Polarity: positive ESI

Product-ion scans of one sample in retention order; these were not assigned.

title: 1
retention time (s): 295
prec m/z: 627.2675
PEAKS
(185.9454, 13)
(311.9479, 12)
(439.1656, 14)
(479.9678, 12)
(612.2966, 11)
(624.0356, 100)
(624.1411, 15)
(625.0370, 28)
(625.3228, 13)
(627.2647, 41)
END

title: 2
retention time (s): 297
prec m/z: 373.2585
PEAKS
(117.9972, 11)
(223.1637, 8)
(231.0664, 10)
(245.0449, 10)
(247.1215, 9)
(249.1007, 8)
(257.1050, 9)
(303.0339, 11)
(338.9944, 10)
(373.2581, 100)
END

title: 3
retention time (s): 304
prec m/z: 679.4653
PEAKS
(264.1768, 3)
(267.1237, 7)
(343.1319, 4)
(369.2278, 3)
(437.2104, 3)
(676.5262, 3)
(677.3463, 5)
(677.3790, 6)
(677.4207, 5)
(679.4586, 100)
END

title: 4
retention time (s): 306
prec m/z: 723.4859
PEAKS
(161.0588, 3)
(184.0795, 7)
(215.1378, 3)
(230.9933, 3)
(337.2383, 4)
(389.2440, 4)
(720.5141, 4)
(721.3912, 4)
(721.4335, 7)
(723.4858, 100)
END

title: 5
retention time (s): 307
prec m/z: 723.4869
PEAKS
(171.1036, 3)
(184.0818, 3)
(205.1593, 3)
(533.1683, 2)
(626.3527, 3)
(720.5098, 5)
(721.3417, 5)
(721.3734, 4)
(721.5464, 3)
(723.4849, 100)
END

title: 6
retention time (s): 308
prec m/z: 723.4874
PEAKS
(184.0722, 4)
(277.1131, 2)
(277.2307, 2)
(287.0700, 2)
(433.2580, 2)
(720.4092, 3)
(720.5306, 2)
(721.3740, 2)
(721.4485, 3)
(723.4858, 100)
END

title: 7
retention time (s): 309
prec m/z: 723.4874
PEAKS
(156.0672, 3)
(266.1426, 3)
(351.2196, 3)
(384.2455, 3)
(419.2487, 4)
(637.8914, 3)
(720.4195, 4)
(721.3602, 5)
(721.4244, 5)
(723.4869, 100)
END

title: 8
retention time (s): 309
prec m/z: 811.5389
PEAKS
(101.0606, 9)
(119.0897, 7)
(215.0130, 6)
(251.2100, 6)
(497.3330, 6)
(612.7866, 7)
(653.3473, 6)
(809.4296, 14)
(809.4877, 11)
(811.5360, 100)
END

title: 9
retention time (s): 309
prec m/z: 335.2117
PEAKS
(75.0416, 63)
(97.1011, 66)
(133.0678, 61)
(139.0261, 63)
(151.0871, 83)
(195.1590, 59)
(207.1080, 68)
(249.1126, 73)
(285.0925, 100)
(317.2203, 83)
END

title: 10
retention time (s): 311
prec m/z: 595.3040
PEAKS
(133.0889, 30)
(227.1268, 38)
(337.2833, 30)
(407.2018, 48)
(426.1729, 47)
(579.3700, 31)
(592.3294, 44)
(592.3679, 65)
(593.2867, 54)
(593.3422, 100)
END

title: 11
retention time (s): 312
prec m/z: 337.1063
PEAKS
(95.0510, 7)
(141.1251, 7)
(259.1615, 9)
(265.1608, 7)
(270.1332, 7)
(321.6685, 9)
(328.1678, 11)
(335.1372, 9)
(335.2187, 75)
(337.1082, 100)
END

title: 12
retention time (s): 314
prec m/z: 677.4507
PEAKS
(183.1418, 12)
(227.1270, 27)
(405.1681, 14)
(415.2388, 17)
(422.1060, 11)
(621.3054, 12)
(641.3548, 13)
(674.4970, 17)
(675.3613, 25)
(677.4430, 100)
END

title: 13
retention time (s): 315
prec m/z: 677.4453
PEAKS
(177.1469, 6)
(227.1261, 6)
(233.0754, 7)
(267.1548, 6)
(320.7077, 7)
(476.1541, 7)
(543.2606, 6)
(674.3724, 8)
(675.3658, 11)
(677.4448, 100)
END

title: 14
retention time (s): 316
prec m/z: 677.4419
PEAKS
(99.0408, 4)
(157.0864, 4)
(184.0705, 5)
(256.1086, 4)
(333.2041, 4)
(357.1531, 5)
(514.3624, 4)
(633.2114, 4)
(675.3979, 5)
(677.4457, 100)
END

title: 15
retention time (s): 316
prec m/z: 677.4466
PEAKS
(123.0463, 6)
(184.0679, 5)
(213.0975, 5)
(267.1374, 7)
(415.2217, 6)
(658.8792, 5)
(673.8393, 5)
(675.3345, 7)
(675.3787, 11)
(677.4450, 100)
END

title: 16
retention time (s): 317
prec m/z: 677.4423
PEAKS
(155.1427, 6)
(173.1188, 4)
(175.1124, 5)
(184.0713, 4)
(273.1185, 4)
(363.3351, 5)
(674.3575, 4)
(675.3707, 15)
(675.4462, 4)
(677.4418, 100)
END

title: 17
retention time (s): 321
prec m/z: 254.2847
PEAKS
(97.1004, 5)
(133.0883, 3)
(145.1006, 5)
(153.0912, 5)
(171.1161, 4)
(176.1380, 7)
(179.0945, 7)
(201.1665, 4)
(212.1513, 4)
(254.2857, 100)
END

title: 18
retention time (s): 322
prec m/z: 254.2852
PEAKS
(93.0697, 7)
(119.0885, 9)
(123.0806, 6)
(147.1171, 8)
(181.1015, 5)
(219.1370, 5)
(233.1422, 5)
(254.2839, 100)
END

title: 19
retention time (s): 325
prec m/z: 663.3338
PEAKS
(101.0603, 9)
(167.0760, 8)
(171.1018, 7)
(184.0720, 9)
(227.1321, 12)
(249.1154, 9)
(377.1995, 8)
(475.2313, 8)
(661.3889, 14)
(663.3377, 100)
END

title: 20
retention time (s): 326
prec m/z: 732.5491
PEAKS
(99.0411, 17)
(131.0660, 33)
(175.1335, 39)
(647.3354, 19)
(698.4125, 18)
(715.5156, 39)
(729.3262, 22)
(729.4409, 21)
(729.5102, 19)
(732.5516, 100)
END

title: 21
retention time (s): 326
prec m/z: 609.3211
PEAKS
(117.0894, 8)
(355.1968, 7)
(421.2186, 14)
(422.2259, 7)
(437.2125, 13)
(438.2045, 7)
(606.4211, 10)
(607.3449, 13)
(607.3970, 7)
(609.3283, 100)
END

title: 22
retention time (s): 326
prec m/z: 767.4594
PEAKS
(481.3293, 11)
(579.3504, 12)
(685.2953, 19)
(699.3165, 12)
(764.4165, 13)
(765.3690, 15)
(765.4092, 31)
(765.4995, 15)
(765.5512, 10)
(767.4617, 100)
END

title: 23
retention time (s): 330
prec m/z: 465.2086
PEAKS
(289.2398, 12)
(385.2925, 100)
(386.2963, 30)
(419.1750, 43)
(420.1757, 22)
(437.1810, 23)
(441.6877, 14)
(458.1688, 14)
(463.2438, 15)
(463.3021, 17)
END

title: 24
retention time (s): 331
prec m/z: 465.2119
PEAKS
(385.2955, 100)
(386.2984, 11)
(397.1158, 7)
(419.1787, 13)
(440.1569, 11)
(441.1696, 12)
(442.1977, 13)
(442.2140, 13)
(450.3956, 8)
(460.2144, 8)
END

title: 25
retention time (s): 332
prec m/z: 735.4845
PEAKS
(184.0733, 7)
(199.1017, 7)
(337.1981, 7)
(545.4897, 7)
(565.3279, 7)
(727.3621, 10)
(733.2690, 9)
(733.4275, 14)
(733.5437, 7)
(735.4833, 100)
END

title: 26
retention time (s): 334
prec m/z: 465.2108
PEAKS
(119.0857, 8)
(276.9996, 6)
(385.2205, 8)
(385.2929, 100)
(386.2998, 12)
(401.1736, 7)
(419.1755, 25)
(437.1954, 10)
(442.1922, 15)
(463.2667, 8)
END

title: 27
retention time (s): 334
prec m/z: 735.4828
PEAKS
(143.0867, 4)
(176.1202, 4)
(184.0726, 5)
(371.1689, 4)
(385.2957, 4)
(419.1716, 8)
(697.4262, 4)
(733.3740, 5)
(733.4143, 6)
(735.4866, 100)
END

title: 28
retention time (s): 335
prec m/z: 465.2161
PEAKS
(385.2905, 100)
(386.2961, 25)
(387.3034, 9)
(405.1671, 6)
(419.1807, 16)
(437.1889, 7)
(442.1927, 7)
(458.1742, 6)
(460.2075, 6)
(463.3318, 7)
END

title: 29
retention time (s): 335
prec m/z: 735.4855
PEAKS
(115.0511, 5)
(125.0929, 5)
(309.1418, 5)
(400.2576, 6)
(401.1687, 9)
(437.1885, 14)
(609.7239, 6)
(729.3474, 6)
(732.5230, 6)
(735.4825, 100)
END

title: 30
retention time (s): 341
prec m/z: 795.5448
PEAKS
(184.0729, 1)
(401.1687, 1)
(517.3107, 1)
(731.3295, 1)
(791.5936, 2)
(792.4588, 1)
(792.5889, 2)
(793.4899, 1)
(793.5458, 2)
(795.5441, 100)
END

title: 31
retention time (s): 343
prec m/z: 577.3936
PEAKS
(89.0586, 1)
(273.1812, 1)
(448.7887, 1)
(455.3539, 1)
(495.3926, 2)
(496.3912, 1)
(557.4359, 1)
(575.2880, 12)
(575.3778, 2)
(577.3928, 100)
END

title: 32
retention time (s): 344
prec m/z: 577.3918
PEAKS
(125.0958, 1)
(177.1107, 1)
(287.1339, 1)
(455.3246, 2)
(495.3801, 2)
(496.3913, 1)
(575.2852, 18)
(575.3632, 3)
(575.4077, 1)
(577.3928, 100)
END

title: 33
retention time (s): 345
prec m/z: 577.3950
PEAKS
(133.0740, 2)
(169.1878, 3)
(173.0977, 2)
(455.3325, 2)
(495.3841, 4)
(496.3777, 3)
(497.3911, 2)
(575.2825, 28)
(575.3647, 3)
(577.3930, 100)
END

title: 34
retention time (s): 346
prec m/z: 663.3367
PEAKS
(133.0858, 6)
(171.1038, 6)
(275.1693, 5)
(327.2114, 6)
(543.3854, 7)
(562.3990, 6)
(660.4948, 16)
(661.4025, 8)
(661.4864, 8)
(663.3366, 100)
END

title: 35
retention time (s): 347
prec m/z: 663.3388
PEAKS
(175.1232, 4)
(245.1319, 4)
(543.3783, 13)
(545.4037, 4)
(609.3727, 4)
(660.3663, 5)
(660.4726, 4)
(661.3435, 4)
(661.3810, 10)
(663.3342, 100)
END

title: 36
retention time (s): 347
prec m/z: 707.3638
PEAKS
(133.0845, 11)
(185.1225, 8)
(371.1584, 9)
(385.1796, 13)
(587.3813, 8)
(587.4139, 13)
(606.4127, 8)
(607.4258, 13)
(627.4551, 7)
(707.3629, 100)
END

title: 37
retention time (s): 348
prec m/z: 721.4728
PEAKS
(221.1176, 7)
(359.2224, 7)
(383.1439, 7)
(385.1758, 11)
(471.3092, 7)
(621.3858, 9)
(718.3873, 7)
(718.5347, 8)
(719.4071, 8)
(721.4692, 100)
END

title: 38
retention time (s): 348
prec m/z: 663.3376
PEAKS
(287.1366, 3)
(385.1819, 3)
(457.3138, 3)
(543.3809, 7)
(561.3985, 4)
(562.3966, 3)
(563.4005, 3)
(583.4397, 8)
(661.3894, 4)
(663.3381, 100)
END

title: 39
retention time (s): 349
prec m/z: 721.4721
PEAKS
(131.0732, 5)
(208.1449, 5)
(227.1286, 8)
(339.9548, 12)
(353.1971, 7)
(385.1729, 13)
(561.4193, 6)
(644.4882, 5)
(719.4544, 5)
(721.4741, 100)
END

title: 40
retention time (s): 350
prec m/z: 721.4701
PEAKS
(133.1074, 4)
(141.0928, 5)
(184.0699, 4)
(227.1391, 5)
(251.0005, 4)
(383.1818, 6)
(385.1827, 21)
(459.3010, 5)
(578.3890, 5)
(721.4709, 100)
END

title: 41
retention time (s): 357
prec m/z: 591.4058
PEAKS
(126.1004, 6)
(133.0850, 6)
(227.1792, 5)
(253.1508, 5)
(282.2020, 6)
(428.3500, 4)
(588.4463, 4)
(589.3861, 11)
(589.4233, 5)
(591.4078, 100)
END

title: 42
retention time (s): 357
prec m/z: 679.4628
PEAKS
(85.1017, 11)
(135.0790, 6)
(155.1161, 5)
(323.2107, 7)
(341.1413, 6)
(341.2175, 13)
(359.2248, 33)
(676.3805, 6)
(677.4764, 5)
(679.4597, 100)
END

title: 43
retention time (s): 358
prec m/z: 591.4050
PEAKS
(89.0647, 4)
(93.0690, 4)
(133.0663, 4)
(184.0769, 4)
(550.2890, 6)
(588.4100, 4)
(588.4410, 4)
(589.3752, 4)
(589.4344, 9)
(591.4064, 100)
END

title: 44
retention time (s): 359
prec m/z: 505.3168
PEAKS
(89.0602, 8)
(177.1133, 7)
(415.1804, 23)
(433.1943, 34)
(434.1961, 17)
(451.1969, 9)
(456.2081, 10)
(502.3104, 7)
(503.3548, 100)
(505.3158, 53)
END

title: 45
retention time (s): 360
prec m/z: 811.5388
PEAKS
(89.0593, 1)
(133.0847, 3)
(202.0954, 1)
(313.2774, 2)
(592.4132, 1)
(807.4698, 2)
(807.5793, 9)
(808.5960, 3)
(809.5281, 3)
(811.5392, 100)
END

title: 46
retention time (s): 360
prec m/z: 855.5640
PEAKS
(851.6088, 10)
(852.5743, 6)
(852.6251, 6)
(853.5834, 74)
(855.5649, 100)
END

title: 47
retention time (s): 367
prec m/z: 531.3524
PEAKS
(97.1025, 9)
(343.2567, 9)
(369.2359, 7)
(371.2436, 9)
(385.1642, 7)
(387.2586, 7)
(513.3062, 7)
(513.3430, 9)
(529.3529, 23)
(531.3527, 100)
END

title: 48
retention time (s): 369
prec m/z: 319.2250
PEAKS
(93.0675, 6)
(109.1025, 5)
(157.0289, 6)
(203.0993, 5)
(268.1812, 5)
(288.1460, 7)
(300.2148, 9)
(302.2145, 7)
(307.6817, 7)
(319.2224, 100)
END

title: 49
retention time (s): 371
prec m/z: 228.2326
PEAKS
(84.0898, 9)
(137.0897, 7)
(143.0845, 8)
(167.1566, 12)
(183.1166, 7)
(209.1648, 8)
(228.2344, 100)
END

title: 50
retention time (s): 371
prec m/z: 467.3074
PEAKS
(85.1034, 8)
(186.1247, 13)
(233.1716, 11)
(369.2810, 7)
(389.2699, 10)
(464.3010, 21)
(464.8031, 11)
(465.3044, 14)
(465.3430, 7)
(467.3093, 100)
END

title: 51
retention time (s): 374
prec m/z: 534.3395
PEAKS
(85.0994, 4)
(133.0874, 9)
(141.1653, 5)
(177.1153, 9)
(218.1664, 4)
(457.3503, 22)
(531.3401, 14)
(531.8540, 7)
(532.3312, 11)
(534.3375, 100)
END

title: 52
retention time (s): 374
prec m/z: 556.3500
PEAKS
(141.1587, 4)
(143.0916, 4)
(446.2589, 4)
(479.3889, 5)
(553.2719, 8)
(553.3528, 12)
(553.8782, 5)
(554.2838, 7)
(554.3605, 14)
(556.3528, 100)
END

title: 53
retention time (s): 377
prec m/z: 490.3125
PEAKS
(85.1021, 10)
(89.0593, 13)
(99.1146, 4)
(117.0905, 7)
(133.0840, 10)
(413.3242, 16)
(487.3000, 14)
(488.3156, 8)
(488.8013, 4)
(490.3123, 100)
END

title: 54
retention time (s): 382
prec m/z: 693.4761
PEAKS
(690.5283, 1)
(693.4761, 100)
END

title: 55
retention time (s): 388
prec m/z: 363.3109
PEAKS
(85.1018, 25)
(89.0598, 79)
(99.1177, 13)
(107.0741, 10)
(133.0843, 48)
(169.1975, 14)
(177.1140, 23)
(195.1232, 59)
(257.2473, 9)
(363.3125, 100)
END

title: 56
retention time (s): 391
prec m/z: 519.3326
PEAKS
(133.0843, 3)
(177.1117, 4)
(517.3706, 100)
(519.3339, 48)
END

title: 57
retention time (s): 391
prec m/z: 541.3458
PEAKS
(85.1026, 13)
(89.0574, 6)
(133.0880, 5)
(141.1618, 5)
(177.1131, 5)
(221.1359, 5)
(232.1360, 4)
(523.3706, 4)
(539.3502, 16)
(541.3455, 100)
END

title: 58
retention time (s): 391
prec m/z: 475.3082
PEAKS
(133.0867, 4)
(473.3460, 100)
(475.3063, 19)
END

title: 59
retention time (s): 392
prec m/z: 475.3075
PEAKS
(85.1021, 4)
(89.0599, 7)
(117.0908, 4)
(133.0879, 5)
(137.1058, 4)
(141.1629, 3)
(177.1120, 3)
(233.1749, 4)
(473.3446, 100)
(475.3048, 62)
END

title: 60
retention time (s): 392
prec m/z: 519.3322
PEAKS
(83.0854, 4)
(85.1037, 4)
(131.0669, 5)
(133.0879, 4)
(141.1617, 9)
(184.0828, 5)
(251.0847, 4)
(254.1491, 4)
(517.3678, 100)
(519.3311, 95)
END

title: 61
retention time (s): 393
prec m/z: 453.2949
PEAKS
(85.1021, 5)
(87.0444, 6)
(89.0580, 9)
(133.0907, 4)
(141.1653, 6)
(147.1037, 4)
(177.1120, 9)
(450.7855, 7)
(451.3201, 6)
(453.2940, 100)
END

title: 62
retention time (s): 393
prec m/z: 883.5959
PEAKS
(189.1144, 1)
(289.1827, 1)
(559.2941, 1)
(699.3936, 1)
(879.6305, 5)
(880.5540, 2)
(880.6121, 2)
(881.4910, 1)
(881.5837, 6)
(883.5951, 100)
END

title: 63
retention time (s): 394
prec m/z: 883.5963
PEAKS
(257.1674, 1)
(263.2091, 1)
(454.3381, 1)
(511.3150, 1)
(723.4559, 1)
(879.6448, 4)
(880.6089, 4)
(881.5872, 2)
(881.6148, 3)
(883.5952, 100)
END

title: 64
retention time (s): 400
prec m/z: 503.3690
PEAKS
(99.0800, 6)
(108.0858, 26)
(115.0786, 7)
(117.0919, 25)
(137.1066, 28)
(157.1259, 5)
(166.1269, 15)
(175.1345, 21)
(233.1769, 8)
(501.3385, 100)
END

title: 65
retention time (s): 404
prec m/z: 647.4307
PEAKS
(168.1341, 3)
(203.0555, 6)
(418.3799, 3)
(419.2302, 3)
(611.3954, 3)
(629.3965, 5)
(630.4548, 4)
(644.4307, 6)
(645.4364, 4)
(647.4277, 100)
END

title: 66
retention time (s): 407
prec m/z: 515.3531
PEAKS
(85.0985, 6)
(115.0742, 15)
(185.1210, 5)
(193.1363, 5)
(308.2289, 5)
(311.1725, 4)
(377.1831, 4)
(512.3049, 5)
(513.3445, 10)
(515.3580, 100)
END

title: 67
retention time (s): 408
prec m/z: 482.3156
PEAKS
(85.1012, 6)
(133.0870, 8)
(141.1612, 6)
(177.1129, 6)
(313.2662, 5)
(439.3137, 4)
(467.3203, 5)
(479.3145, 11)
(480.3190, 6)
(482.3153, 100)
END

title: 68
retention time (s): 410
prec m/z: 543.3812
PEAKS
(81.0314, 66)
(99.0793, 27)
(117.0908, 55)
(157.1038, 46)
(175.1332, 38)
(186.1237, 100)
(215.1494, 27)
(233.1770, 32)
(244.1691, 20)
(505.3372, 24)
END

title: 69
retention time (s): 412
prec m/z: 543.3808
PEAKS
(81.0315, 33)
(117.0913, 75)
(157.1041, 34)
(175.1353, 32)
(186.1249, 100)
(215.1454, 38)
(233.1759, 38)
(244.1683, 18)
(389.2476, 17)
(447.2907, 16)
END

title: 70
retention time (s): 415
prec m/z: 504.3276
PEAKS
(133.0872, 5)
(155.0983, 4)
(166.0863, 3)
(177.1141, 7)
(465.3354, 4)
(493.8410, 4)
(501.3648, 13)
(501.8293, 3)
(502.3773, 8)
(504.3274, 100)
END

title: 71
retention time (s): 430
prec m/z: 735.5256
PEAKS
(85.1019, 1)
(133.0857, 1)
(252.2750, 1)
(719.4778, 1)
(732.4922, 3)
(732.5677, 1)
(733.4423, 3)
(733.4814, 5)
(733.5350, 1)
(735.5223, 100)
END

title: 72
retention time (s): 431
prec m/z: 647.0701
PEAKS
(89.0604, 7)
(117.0905, 5)
(133.0851, 6)
(166.0887, 8)
(215.1451, 5)
(377.2166, 5)
(643.4373, 6)
(645.0823, 20)
(645.4130, 23)
(647.0689, 100)
END

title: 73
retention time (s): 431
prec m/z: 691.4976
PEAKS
(133.0824, 2)
(166.0938, 2)
(184.0690, 2)
(333.1855, 2)
(688.4662, 2)
(689.1071, 2)
(689.4402, 5)
(689.4801, 3)
(689.7810, 2)
(691.4974, 100)
END

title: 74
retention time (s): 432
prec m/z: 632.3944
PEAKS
(117.0918, 8)
(133.0854, 7)
(166.1306, 5)
(175.1318, 7)
(624.7286, 7)
(628.9083, 7)
(629.4055, 6)
(630.4059, 18)
(630.7379, 20)
(632.3931, 100)
END

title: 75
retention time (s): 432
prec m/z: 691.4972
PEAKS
(243.1604, 1)
(528.4256, 2)
(681.4406, 2)
(688.4194, 2)
(688.4776, 1)
(689.0884, 3)
(689.4413, 5)
(689.5147, 2)
(689.7794, 4)
(691.4956, 100)
END

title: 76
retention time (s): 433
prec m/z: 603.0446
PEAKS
(89.0605, 17)
(117.0909, 10)
(133.0849, 20)
(144.0778, 8)
(166.0889, 9)
(177.1130, 7)
(188.1025, 8)
(601.0487, 19)
(601.3929, 12)
(603.0403, 100)
END

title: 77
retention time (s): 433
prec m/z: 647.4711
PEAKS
(175.1359, 2)
(177.1163, 2)
(184.0746, 2)
(186.1213, 2)
(361.2205, 2)
(639.7419, 2)
(645.0783, 7)
(645.4198, 3)
(645.7424, 4)
(647.4702, 100)
END

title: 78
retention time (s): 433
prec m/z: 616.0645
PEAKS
(89.0606, 17)
(108.0875, 20)
(117.0933, 22)
(133.0881, 17)
(177.1122, 22)
(413.9724, 17)
(612.4139, 79)
(612.9125, 100)
(613.4092, 43)
(616.0668, 27)
END

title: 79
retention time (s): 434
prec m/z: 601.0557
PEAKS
(85.1015, 38)
(89.0602, 40)
(117.0920, 62)
(133.0878, 39)
(186.1224, 45)
(188.1042, 45)
(210.1164, 42)
(215.1461, 65)
(599.4044, 42)
(601.0488, 100)
END

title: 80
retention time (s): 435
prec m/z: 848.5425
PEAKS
(89.0610, 4)
(133.0866, 2)
(144.0814, 3)
(177.1145, 2)
(199.1296, 2)
(221.1402, 2)
(845.5175, 2)
(846.0625, 18)
(846.5639, 15)
(848.5402, 100)
END

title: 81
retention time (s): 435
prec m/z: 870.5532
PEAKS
(89.0611, 4)
(144.0783, 3)
(177.1110, 2)
(265.1682, 2)
(866.5562, 2)
(867.5195, 2)
(867.6078, 5)
(868.0785, 16)
(868.5746, 14)
(870.5510, 100)
END

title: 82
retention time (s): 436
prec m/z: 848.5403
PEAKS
(89.0591, 4)
(133.0866, 2)
(283.2655, 2)
(421.2462, 3)
(805.0111, 1)
(816.0231, 1)
(845.5394, 2)
(846.0579, 21)
(846.5630, 20)
(848.5392, 100)
END

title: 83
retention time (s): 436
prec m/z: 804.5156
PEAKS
(87.0437, 2)
(89.0606, 2)
(133.0881, 2)
(144.0770, 2)
(177.1143, 2)
(221.1380, 3)
(283.2646, 2)
(802.0327, 17)
(802.5402, 17)
(804.5125, 100)
END

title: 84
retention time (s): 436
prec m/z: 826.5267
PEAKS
(89.0602, 5)
(133.0867, 3)
(177.1132, 3)
(243.1516, 2)
(822.5566, 2)
(823.5111, 3)
(823.5820, 5)
(824.0482, 21)
(824.5527, 23)
(826.5259, 100)
END

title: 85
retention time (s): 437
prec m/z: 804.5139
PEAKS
(89.0594, 2)
(133.0835, 4)
(177.1124, 3)
(283.2633, 2)
(377.2121, 2)
(794.0171, 2)
(801.5009, 2)
(802.0357, 21)
(802.5350, 19)
(804.5137, 100)
END

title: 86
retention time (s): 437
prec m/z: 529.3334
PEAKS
(80.0550, 5)
(89.0611, 13)
(133.0857, 12)
(144.0780, 8)
(166.0904, 5)
(177.1104, 8)
(188.1015, 6)
(210.1171, 5)
(527.3294, 6)
(529.3299, 100)
END

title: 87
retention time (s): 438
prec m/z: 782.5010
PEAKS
(89.0603, 2)
(133.0847, 3)
(177.1125, 2)
(221.1398, 1)
(771.5052, 2)
(772.0067, 3)
(779.5441, 3)
(780.0226, 27)
(780.5234, 26)
(782.4995, 100)
END

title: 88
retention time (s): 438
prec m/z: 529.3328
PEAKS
(89.0603, 8)
(133.0849, 10)
(166.0880, 7)
(177.1152, 5)
(188.1037, 6)
(235.7938, 5)
(522.3396, 5)
(527.3228, 10)
(527.3975, 5)
(529.3294, 100)
END

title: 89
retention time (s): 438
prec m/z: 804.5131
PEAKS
(89.0606, 5)
(133.0856, 4)
(177.1145, 3)
(265.1665, 2)
(313.3105, 2)
(800.4835, 2)
(801.5056, 2)
(802.0359, 27)
(802.5380, 23)
(804.5143, 100)
END

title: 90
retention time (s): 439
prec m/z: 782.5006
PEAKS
(89.0605, 2)
(133.0836, 3)
(177.1131, 3)
(243.1521, 2)
(772.0212, 1)
(779.4686, 1)
(779.5496, 3)
(780.0233, 16)
(780.5212, 19)
(782.5001, 100)
END

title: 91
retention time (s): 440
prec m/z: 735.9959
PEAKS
(89.0605, 22)
(133.0861, 25)
(177.1146, 16)
(221.1380, 15)
(727.4774, 9)
(727.9853, 14)
(733.5170, 14)
(734.0194, 10)
(734.4646, 11)
(735.9955, 100)
END

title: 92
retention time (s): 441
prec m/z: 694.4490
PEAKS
(89.0600, 2)
(133.0849, 4)
(177.1115, 4)
(199.1251, 2)
(683.4570, 3)
(683.9563, 3)
(691.4984, 2)
(691.9698, 19)
(692.4716, 18)
(694.4475, 100)
END

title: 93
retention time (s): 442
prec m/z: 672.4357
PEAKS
(89.0601, 3)
(133.0854, 4)
(177.1126, 3)
(221.1378, 2)
(313.3118, 1)
(661.4443, 3)
(661.9461, 3)
(669.9559, 19)
(670.4568, 13)
(672.4344, 100)
END

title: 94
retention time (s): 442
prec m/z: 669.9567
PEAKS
(89.0602, 36)
(133.0866, 24)
(177.1126, 24)
(199.1279, 10)
(221.1393, 15)
(265.1665, 8)
(661.4386, 14)
(661.9439, 15)
(667.9849, 8)
(669.9550, 100)
END

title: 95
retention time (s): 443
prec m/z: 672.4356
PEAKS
(89.0599, 4)
(133.0868, 4)
(177.1127, 5)
(221.1400, 2)
(243.1493, 1)
(661.4436, 2)
(661.9442, 2)
(669.9575, 15)
(670.4545, 12)
(672.4344, 100)
END

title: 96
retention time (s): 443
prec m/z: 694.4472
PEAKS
(89.0605, 3)
(133.0852, 4)
(177.1101, 4)
(221.1382, 2)
(683.4553, 3)
(683.9586, 2)
(691.4956, 1)
(691.9707, 12)
(692.4703, 12)
(694.4471, 100)
END

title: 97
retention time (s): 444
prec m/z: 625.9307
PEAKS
(89.0607, 21)
(133.0867, 27)
(177.1119, 19)
(221.1382, 16)
(617.4179, 27)
(617.9231, 24)
(622.0267, 55)
(623.0296, 100)
(624.0328, 20)
(625.9308, 75)
END

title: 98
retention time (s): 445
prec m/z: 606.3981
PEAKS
(89.0599, 5)
(133.0852, 6)
(177.1128, 4)
(221.1397, 2)
(595.4044, 3)
(595.9050, 2)
(603.4464, 2)
(603.9153, 8)
(604.4205, 7)
(606.3957, 100)
END

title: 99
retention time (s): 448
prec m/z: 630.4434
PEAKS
(117.0914, 3)
(186.1238, 7)
(244.1648, 4)
(389.2483, 4)
(628.4079, 100)
(628.9105, 63)
END

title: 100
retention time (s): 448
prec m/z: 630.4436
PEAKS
(117.0916, 11)
(175.1328, 7)
(186.1251, 19)
(215.1450, 10)
(233.1741, 6)
(244.1662, 8)
(273.1881, 6)
(505.3346, 7)
(628.4086, 100)
(628.9101, 69)
END

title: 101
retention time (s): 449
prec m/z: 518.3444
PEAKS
(85.1018, 3)
(89.0601, 9)
(133.0854, 8)
(155.0986, 3)
(177.1118, 6)
(221.1398, 3)
(232.1308, 3)
(515.3939, 2)
(516.3919, 2)
(518.3430, 100)
END

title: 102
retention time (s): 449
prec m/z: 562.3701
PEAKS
(89.0605, 7)
(133.0865, 5)
(177.1118, 3)
(188.1041, 2)
(221.1380, 3)
(551.3716, 3)
(551.8830, 2)
(559.8890, 4)
(560.3956, 3)
(562.3691, 100)
END

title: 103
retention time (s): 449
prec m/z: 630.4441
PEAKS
(117.0909, 21)
(157.1040, 13)
(175.1339, 18)
(186.1247, 46)
(215.1447, 26)
(244.1660, 15)
(273.1878, 14)
(447.2938, 14)
(628.4091, 100)
(628.9078, 64)
END

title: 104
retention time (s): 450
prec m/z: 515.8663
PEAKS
(89.0596, 95)
(133.0865, 100)
(166.0899, 30)
(177.1121, 50)
(188.1067, 55)
(210.1162, 27)
(254.1415, 45)
(395.2273, 45)
(507.3529, 60)
(507.8562, 40)
END

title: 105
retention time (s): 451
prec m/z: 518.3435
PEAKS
(89.0605, 6)
(133.0868, 4)
(155.0994, 2)
(177.1114, 5)
(210.1166, 2)
(221.1389, 2)
(395.2281, 2)
(507.3522, 4)
(507.8537, 2)
(518.3431, 100)
END

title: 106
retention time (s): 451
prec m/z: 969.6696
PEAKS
(133.0844, 1)
(495.3323, 1)
(523.3562, 1)
(965.7203, 2)
(966.7178, 1)
(967.7202, 1)
(969.6688, 100)
END

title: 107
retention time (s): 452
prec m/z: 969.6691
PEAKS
(89.0602, 1)
(133.0865, 1)
(523.3698, 1)
(524.3674, 1)
(965.7226, 4)
(966.7251, 1)
(967.6188, 1)
(969.6691, 100)
END

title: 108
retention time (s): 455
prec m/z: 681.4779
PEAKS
(99.0830, 52)
(117.0906, 58)
(175.1330, 95)
(179.1185, 52)
(186.1248, 100)
(215.1466, 76)
(433.2738, 48)
(491.3243, 47)
(678.4496, 83)
(679.4523, 79)
END

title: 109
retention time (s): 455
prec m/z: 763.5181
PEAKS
(175.1389, 1)
(705.5128, 14)
(706.5165, 3)
(759.5164, 2)
(759.8041, 2)
(759.9813, 4)
(760.4869, 3)
(760.9752, 2)
(761.4797, 2)
(763.5184, 100)
END

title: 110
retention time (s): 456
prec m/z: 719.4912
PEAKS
(661.4886, 14)
(662.4896, 3)
(663.4852, 1)
(715.4889, 2)
(715.5471, 1)
(715.9633, 4)
(716.4689, 2)
(716.5344, 1)
(717.4653, 2)
(719.4928, 100)
END

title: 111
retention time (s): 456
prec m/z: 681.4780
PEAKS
(117.0914, 100)
(175.1298, 73)
(179.1167, 65)
(186.1222, 65)
(215.1457, 79)
(244.1628, 60)
(266.1819, 60)
(273.1866, 85)
(678.4701, 86)
(679.4427, 83)
END

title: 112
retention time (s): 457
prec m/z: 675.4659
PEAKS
(115.0743, 2)
(117.0916, 1)
(617.4591, 12)
(618.4622, 4)
(671.4568, 4)
(671.9548, 9)
(672.4593, 3)
(672.9483, 2)
(673.4747, 1)
(675.4654, 100)
END

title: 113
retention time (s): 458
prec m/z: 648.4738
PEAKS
(99.0825, 26)
(108.0859, 72)
(117.0903, 89)
(137.1075, 74)
(166.1271, 75)
(175.1331, 100)
(204.1546, 51)
(233.1751, 91)
(262.1964, 28)
(291.2168, 27)
END

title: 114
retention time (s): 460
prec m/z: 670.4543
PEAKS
(115.0740, 2)
(117.0929, 2)
(137.1071, 2)
(175.1322, 2)
(215.1435, 3)
(273.1830, 2)
(617.4604, 2)
(667.9789, 3)
(668.4764, 3)
(670.4555, 100)
END

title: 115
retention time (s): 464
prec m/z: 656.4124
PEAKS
(115.0760, 14)
(117.0918, 11)
(133.0851, 10)
(185.1165, 12)
(214.1347, 9)
(215.1443, 9)
(387.2338, 9)
(654.4258, 10)
(654.7582, 19)
(656.4115, 100)
END

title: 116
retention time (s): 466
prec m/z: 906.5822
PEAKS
(87.0419, 1)
(89.0611, 2)
(117.0899, 1)
(133.0846, 4)
(161.1190, 1)
(377.2206, 2)
(896.0820, 1)
(904.0958, 9)
(904.6043, 16)
(906.5806, 100)
END

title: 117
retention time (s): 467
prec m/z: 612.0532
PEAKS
(89.0608, 7)
(133.0872, 10)
(177.1152, 5)
(188.1044, 5)
(221.1437, 3)
(232.1260, 4)
(421.3553, 3)
(604.7236, 3)
(610.3972, 7)
(612.0524, 100)
END

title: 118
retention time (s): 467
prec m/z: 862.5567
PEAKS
(89.0596, 2)
(133.0866, 2)
(177.1104, 2)
(333.1920, 1)
(852.5673, 1)
(858.5711, 1)
(859.5641, 2)
(860.0765, 12)
(860.5775, 18)
(862.5554, 100)
END
